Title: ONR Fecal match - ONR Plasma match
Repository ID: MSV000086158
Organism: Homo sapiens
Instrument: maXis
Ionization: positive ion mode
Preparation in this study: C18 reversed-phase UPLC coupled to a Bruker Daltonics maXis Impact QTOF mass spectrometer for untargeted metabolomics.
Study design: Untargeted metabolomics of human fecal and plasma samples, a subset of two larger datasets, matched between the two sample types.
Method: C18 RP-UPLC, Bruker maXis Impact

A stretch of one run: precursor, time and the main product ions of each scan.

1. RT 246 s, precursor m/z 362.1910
158.9283 : 23 | 362.1900 : 100

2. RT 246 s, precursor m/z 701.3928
135.0010 : 2 | 644.0120 : 10 | 701.3930 : 100

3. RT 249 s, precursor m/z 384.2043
383.1657 : 10 | 384.2042 : 100 | 384.7029 : 12

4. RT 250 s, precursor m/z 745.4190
745.4204 : 100

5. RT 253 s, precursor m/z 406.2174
89.0576 : 5 | 133.0858 : 5 | 246.1393 : 4 | 246.1845 : 10 | 344.2282 : 4 | 381.6985 : 5 | 406.2170 : 100

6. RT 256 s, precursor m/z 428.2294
132.9880 : 2 | 133.0841 : 2 | 251.0773 : 3 | 425.2223 : 3 | 425.7225 : 5 | 428.2298 : 100

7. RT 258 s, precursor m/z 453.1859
151.0713 : 1 | 183.0985 : 1 | 241.1029 : 1 | 287.1437 : 1 | 417.2107 : 10 | 418.2103 : 2 | 436.2681 : 1 | 453.1853 : 100

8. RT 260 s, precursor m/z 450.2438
89.0565 : 3 | 133.0856 : 3 | 177.1091 : 2 | 304.1889 : 4 | 417.2075 : 4 | 447.2379 : 4 | 447.7338 : 2 | 450.2425 : 100

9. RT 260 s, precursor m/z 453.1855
436.2688 : 5 | 450.2427 : 100 | 450.7450 : 63 | 451.2402 : 17 | 453.1857 : 84

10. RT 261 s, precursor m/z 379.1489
117.0701 : 2 | 247.0853 : 3 | 343.1724 : 6 | 379.1483 : 100

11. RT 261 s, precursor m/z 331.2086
227.0791 : 2 | 227.1187 : 5 | 240.0866 : 3 | 241.0957 : 2 | 243.1618 : 1 | 255.1128 : 12 | 256.1145 : 2 | 283.1052 : 4 | 329.1933 : 5 | 331.2083 : 100

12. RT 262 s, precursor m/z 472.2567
89.0591 : 2 | 144.0762 : 2 | 237.0629 : 2 | 251.0740 : 2 | 290.2111 : 6 | 469.1692 : 3 | 469.2555 : 2 | 469.7479 : 2 | 472.2567 : 100

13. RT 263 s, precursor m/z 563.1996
491.2502 : 1 | 527.2234 : 9 | 528.2284 : 3 | 529.2192 : 5 | 560.2882 : 1 | 563.2004 : 100

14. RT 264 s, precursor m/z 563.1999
135.0001 : 2 | 389.2296 : 20 | 390.2326 : 3 | 491.2531 : 5 | 527.2187 : 14 | 528.2200 : 4 | 563.1996 : 100

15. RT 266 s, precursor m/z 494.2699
283.0250 : 2 | 332.2200 : 3 | 453.1882 : 5 | 455.1838 : 5 | 491.1579 : 69 | 492.1646 : 16 | 492.2883 : 5 | 494.2715 : 100

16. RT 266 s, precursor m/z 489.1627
164.9206 : 1 | 177.1105 : 1 | 300.9146 : 1 | 353.1240 : 1 | 355.0477 : 1 | 385.0495 : 1 | 417.2168 : 1 | 453.1858 : 8 | 454.1978 : 2 | 455.1844 : 3 | 456.1888 : 1 | 489.1631 : 100

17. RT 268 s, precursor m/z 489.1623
355.0397 : 1 | 385.0457 : 1 | 417.2091 : 1 | 453.1855 : 9 | 454.1863 : 3 | 455.1824 : 4 | 489.1623 : 100

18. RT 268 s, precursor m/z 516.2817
166.0880 : 2 | 188.0665 : 2 | 207.0523 : 1 | 333.0639 : 3 | 355.0525 : 2 | 372.2424 : 2 | 385.0477 : 2 | 513.7723 : 2 | 516.2824 : 100

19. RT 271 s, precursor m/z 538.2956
133.0880 : 3 | 135.0798 : 13 | 136.0861 : 2 | 173.0956 : 7 | 175.1097 : 2 | 177.0317 : 2 | 177.1100 : 2 | 207.0796 : 2 | 209.1162 : 28 | 210.1165 : 3 | 218.0499 : 2 | 223.0777 : 2 | 367.0993 : 2 | 538.2956 : 100

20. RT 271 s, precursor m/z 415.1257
246.0433 : 3 | 257.1028 : 2 | 379.1466 : 10 | 381.1484 : 2 | 415.1252 : 100

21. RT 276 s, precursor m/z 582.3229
579.2967 : 3 | 579.8132 : 3 | 582.3216 : 100

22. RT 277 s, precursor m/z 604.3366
177.1118 : 3 | 299.1349 : 3 | 601.2943 : 2 | 601.8360 : 2 | 604.3333 : 100

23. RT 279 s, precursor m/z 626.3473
331.9590 : 3 | 393.9721 : 3 | 394.9768 : 3 | 396.9709 : 2 | 414.9819 : 3 | 456.9860 : 4 | 476.0004 : 2 | 476.9989 : 3 | 478.9886 : 5 | 540.0114 : 2 | 541.0065 : 9 | 542.0184 : 3 | 558.9791 : 2 | 559.0172 : 3 | 622.0258 : 5 | 623.0304 : 100 | 624.0347 : 32 | 626.3453 : 60

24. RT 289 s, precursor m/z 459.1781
80.9469 : 3 | 111.0418 : 3 | 112.9906 : 10 | 131.0021 : 4 | 142.9362 : 11 | 207.0329 : 4 | 243.0468 : 3 | 245.0604 : 3 | 267.0670 : 4 | 303.0883 : 5 | 323.0954 : 15 | 324.0986 : 3 | 341.1061 : 51 | 342.1096 : 8 | 359.1191 : 13 | 397.1350 : 9 | 399.1881 : 4 | 415.1421 : 100 | 416.1446 : 22

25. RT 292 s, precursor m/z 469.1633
176.1460 : 3 | 433.1879 : 7 | 434.1957 : 3 | 469.1624 : 100

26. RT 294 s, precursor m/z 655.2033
134.9996 : 4 | 619.2279 : 8 | 620.2252 : 7 | 621.2228 : 8 | 655.1998 : 100

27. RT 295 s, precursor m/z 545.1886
169.0453 : 1 | 171.0613 : 1 | 323.1635 : 1 | 343.1722 : 1 | 473.2392 : 1 | 509.2120 : 12 | 510.2135 : 2 | 511.2143 : 2 | 542.3384 : 1 | 545.1885 : 100

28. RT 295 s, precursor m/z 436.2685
123.0444 : 8 | 274.2118 : 24 | 290.2143 : 50 | 308.2208 : 20 | 340.9753 : 8 | 418.2641 : 10 | 436.2690 : 100

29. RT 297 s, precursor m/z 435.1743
290.2136 : 4 | 399.1985 : 9 | 400.2002 : 3 | 433.1819 : 2 | 435.1743 : 100

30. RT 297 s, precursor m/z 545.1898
269.1046 : 4 | 369.2014 : 2 | 473.2380 : 3 | 509.1739 : 2 | 509.2140 : 6 | 510.2127 : 2 | 511.2161 : 2 | 545.1891 : 100

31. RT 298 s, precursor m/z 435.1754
135.0008 : 2 | 290.2087 : 6 | 399.1999 : 9 | 400.1956 : 3 | 435.1748 : 100

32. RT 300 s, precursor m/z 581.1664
363.1541 : 4 | 545.1900 : 14 | 546.1839 : 6 | 547.1853 : 7 | 578.3303 : 4 | 581.1649 : 100

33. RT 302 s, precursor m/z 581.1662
164.9183 : 4 | 253.1953 : 4 | 271.2048 : 5 | 464.1513 : 2 | 509.2088 : 2 | 545.1905 : 7 | 546.1960 : 6 | 547.1893 : 4 | 548.1857 : 2 | 581.1657 : 100

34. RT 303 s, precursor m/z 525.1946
136.9211 : 21 | 142.9375 : 5 | 154.9308 : 21 | 158.9013 : 7 | 164.9192 : 13 | 172.9410 : 13 | 177.9490 : 18 | 195.9556 : 13 | 213.9686 : 7 | 214.9609 : 4 | 253.1952 : 8 | 271.2025 : 5 | 327.1709 : 6 | 345.1793 : 5 | 360.2584 : 5 | 363.1864 : 17 | 381.1949 : 4 | 407.1170 : 39 | 425.1281 : 24 | 443.1429 : 100 | 461.1446 : 6 | 522.9478 : 5

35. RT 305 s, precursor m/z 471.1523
142.9372 : 4 | 159.0623 : 2 | 164.9184 : 15 | 209.0804 : 1 | 258.1703 : 2 | 290.2064 : 1 | 399.1982 : 1 | 435.1752 : 9 | 436.1878 : 2 | 437.1697 : 4 | 471.1507 : 100

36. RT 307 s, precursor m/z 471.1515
140.0676 : 3 | 164.9192 : 4 | 290.2104 : 4 | 399.2007 : 2 | 435.1799 : 7 | 436.1779 : 3 | 437.1790 : 3 | 471.1532 : 100

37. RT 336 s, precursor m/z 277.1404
84.9576 : 7 | 173.0479 : 11 | 201.0450 : 100 | 202.0479 : 5 | 219.0568 : 45 | 266.9496 : 2 | 277.1380 : 5

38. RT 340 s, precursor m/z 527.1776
123.0837 : 5 | 353.1730 : 20 | 354.1762 : 7 | 491.2061 : 15 | 492.2133 : 5 | 493.2050 : 6 | 525.3019 : 4 | 527.1784 : 100

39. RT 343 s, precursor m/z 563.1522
299.1070 : 5 | 527.1814 : 14 | 528.1777 : 7 | 529.1701 : 5 | 561.3834 : 4 | 563.1555 : 100

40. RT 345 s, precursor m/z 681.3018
678.3709 : 5 | 681.2999 : 100

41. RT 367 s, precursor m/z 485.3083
149.1312 : 4 | 483.2913 : 10 | 485.3076 : 100

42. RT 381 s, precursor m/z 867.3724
437.1920 : 6 | 438.1970 : 2 | 453.1682 : 100 | 454.1721 : 28 | 455.1689 : 10 | 456.1711 : 3

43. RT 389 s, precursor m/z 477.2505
395.2274 : 14 | 413.2325 : 18 | 414.2499 : 5 | 431.2464 : 100 | 432.2508 : 30 | 433.2747 : 5 | 449.2583 : 96 | 450.2586 : 24 | 451.2594 : 11 | 467.2677 : 19 | 468.2688 : 5 | 475.3510 : 5 | 477.2450 : 11

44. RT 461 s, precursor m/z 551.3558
548.3572 : 5 | 551.3533 : 100

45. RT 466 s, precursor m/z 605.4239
277.1721 : 3 | 345.2334 : 7 | 605.4260 : 100

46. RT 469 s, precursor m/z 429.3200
311.2960 : 11 | 343.2195 : 5 | 355.2080 : 2 | 429.3187 : 100

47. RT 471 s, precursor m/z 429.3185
311.2928 : 17 | 429.3180 : 100

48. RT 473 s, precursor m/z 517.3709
105.0708 : 4 | 163.1462 : 5 | 223.1653 : 6 | 343.2198 : 8 | 515.3272 : 5 | 517.3722 : 100

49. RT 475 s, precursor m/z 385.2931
297.2751 : 10 | 315.1907 : 7 | 324.3246 : 6 | 337.2022 : 4 | 355.2163 : 4 | 373.2275 : 4 | 385.2928 : 100

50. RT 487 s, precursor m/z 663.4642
317.2036 : 5 | 345.2334 : 5 | 379.2000 : 4 | 663.4658 : 100

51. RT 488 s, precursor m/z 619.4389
248.9781 : 5 | 269.9381 : 3 | 287.9486 : 5 | 289.9426 : 3 | 290.9228 : 4 | 309.9475 : 4 | 317.2054 : 3 | 329.9608 : 3 | 331.9556 : 4 | 333.9505 : 3 | 351.9617 : 9 | 352.9420 : 3 | 353.9529 : 5 | 393.9702 : 23 | 413.9767 : 13 | 415.9759 : 11 | 455.9888 : 10 | 457.9837 : 6 | 475.9930 : 20 | 477.9890 : 30 | 478.9877 : 3 | 540.0070 : 91 | 541.0141 : 7 | 558.0169 : 24 | 559.0230 : 5 | 602.0211 : 3 | 617.4068 : 3 | 619.4397 : 100
